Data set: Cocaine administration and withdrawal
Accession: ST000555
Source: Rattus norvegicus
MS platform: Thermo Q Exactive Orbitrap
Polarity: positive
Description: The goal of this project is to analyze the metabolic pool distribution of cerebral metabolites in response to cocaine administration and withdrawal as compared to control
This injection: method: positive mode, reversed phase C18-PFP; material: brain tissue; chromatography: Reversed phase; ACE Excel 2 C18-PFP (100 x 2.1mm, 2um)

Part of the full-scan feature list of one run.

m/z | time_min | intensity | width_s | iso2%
190.0 | 0.53 | 2.8e4 | 3 | -
120.2 | 0.54 | 1.3e5 | 3 | -
248.9 | 0.54 | 9.4e4 | 4 | -
184.3 | 0.54 | 7.9e4 | 3 | -
308.2 | 0.54 | 6.2e4 | 4 | -
432.2 | 0.54 | 4.7e4 | 2 | -
208.8 | 0.54 | 4.1e4 | 3 | -
318.0 | 0.54 | 4.0e4 | 4 | -
231.0 | 0.54 | 3.7e4 | 4 | -
262.1 | 0.54 | 3.2e4 | 2 | -
176.9 | 0.55 | 8.0e4 | 4 | -
235.9 | 0.55 | 6.6e4 | 3 | -
304.0 | 0.55 | 5.4e4 | 2 | -
402.6 | 0.55 | 4.7e4 | 3 | -
260.9 | 0.55 | 4.7e4 | 4 | -
305.7 | 0.55 | 4.4e4 | 3 | -
431.4 | 0.55 | 4.0e4 | 2 | -
473.1 | 0.55 | 3.7e4 | 2 | -
332.6 | 0.55 | 3.5e4 | 3 | -
192.1 | 0.55 | 3.5e4 | 3 | -
487.7 | 0.55 | 3.5e4 | 6 | -
515.1 | 0.55 | 3.5e4 | 4 | -
539.1 | 0.55 | 3.5e4 | 2 | -
516.8 | 0.55 | 3.1e4 | 3 | -
744.2 | 0.55 | 3.1e4 | 5 | -
460.0 | 0.55 | 2.9e4 | 5 | -
451.8 | 0.55 | 2.9e4 | 2 | -
424.1 | 0.55 | 2.9e4 | 2 | -
304.6 | 0.56 | 8.1e4 | 3 | -
262.8 | 0.56 | 7.1e4 | 3 | -
487.1 | 0.56 | 5.6e4 | 4 | -
558.8 | 0.56 | 4.7e4 | 2 | -
566.9 | 0.56 | 3.7e4 | 3 | -
591.8 | 0.56 | 3.6e4 | 2 | -
318.7 | 0.56 | 3.1e4 | 2 | -
573.3 | 0.56 | 3.0e4 | 3 | -
529.3 | 0.56 | 2.9e4 | 3 | -
252.3 | 0.56 | 2.9e4 | 4 | -
388.8 | 0.56 | 2.9e4 | 5 | -
389.9 | 0.56 | 2.8e4 | 3 | -
793.4 | 0.56 | 2.8e4 | 2 | -
194.8 | 0.56 | 1.1e5 | 4 | -
248.0 | 0.56 | 1.0e5 | 3 | -
265.1 | 0.56 | 7.2e4 | 3 | -
251.0 | 0.56 | 6.5e4 | 4 | -
161.1 | 0.56 | 6.2e4 | 4 | -
237.0 | 0.56 | 4.6e4 | 5 | -
249.9 | 0.56 | 4.0e4 | 4 | -
544.0 | 0.56 | 3.8e4 | 2 | -
438.7 | 0.56 | 3.1e4 | 2 | -
558.0 | 0.56 | 3.1e4 | 2 | -
530.0 | 0.56 | 3.1e4 | 4 | -
446.1 | 0.56 | 3.0e4 | 4 | -
680.2 | 0.56 | 2.8e4 | 3 | -
400.4 | 0.57 | 6.7e4 | 3 | -
416.7 | 0.57 | 4.6e4 | 4 | -
348.2 | 0.57 | 4.3e4 | 3 | -
414.5 | 0.57 | 4.3e4 | 3 | -
306.4 | 0.57 | 4.2e4 | 1 | -
417.5 | 0.57 | 3.1e4 | 3 | -
502.2 | 0.57 | 3.0e4 | 4 | -
204.3 | 0.58 | 5.7e4 | 5 | -
303.4 | 0.58 | 4.2e4 | 2 | -
443.4 | 0.58 | 3.9e4 | 3 | -
215.2 | 0.58 | 4.9e4 | 2 | -
552.2 | 0.58 | 3.1e4 | 3 | -
298.3 | 0.59 | 3.8e4 | 5 | -
224.1 | 0.59 | 3.7e4 | 2 | -
541.1 | 0.60 | 3.4e4 | 7 | -
205.3 | 0.60 | 3.2e4 | 3 | -
81.2 | 0.60 | 5.5e4 | 4 | -
682.6 | 0.60 | 4.1e4 | 4 | -
823.6 | 0.60 | 3.8e4 | 2 | -
544.8 | 0.60 | 3.6e4 | 2 | -
612.1 | 0.60 | 3.1e4 | 2 | -
504.0 | 0.60 | 3.0e4 | 2 | -
572.5 | 0.60 | 2.9e4 | 5 | -
168.3 | 0.61 | 8.5e4 | 3 | -
374.9 | 0.61 | 4.8e4 | 3 | -
879.6 | 0.61 | 3.0e4 | 3 | -
85.1 | 0.62 | 9.4e4 | 3 | -
603.7 | 0.62 | 5.9e4 | 3 | -
678.6 | 0.62 | 5.9e4 | 2 | -
648.8 | 0.62 | 5.4e4 | 5 | -
451.8 | 0.62 | 4.7e4 | 3 | -
530.7 | 0.62 | 4.1e4 | 3 | -
748.6 | 0.62 | 3.6e4 | 4 | -
700.3 | 0.62 | 3.6e4 | 4 | -
799.9 | 0.62 | 3.3e4 | 5 | -
458.7 | 0.62 | 3.2e4 | 2 | -
708.9 | 0.62 | 3.2e4 | 2 | -
467.8 | 0.62 | 3.1e4 | 3 | -
410.7 | 0.62 | 1.4e5 | 2 | -
426.7 | 0.62 | 1.3e5 | 2 | -
243.0 | 0.62 | 1.3e5 | 3 | -
510.7 | 0.62 | 1.2e5 | 2 | -
562.7 | 0.62 | 1.2e5 | 2 | -
646.6 | 0.62 | 1.1e5 | 3 | -
594.7 | 0.62 | 9.1e4 | 2 | -
662.6 | 0.62 | 9.0e4 | 3 | -
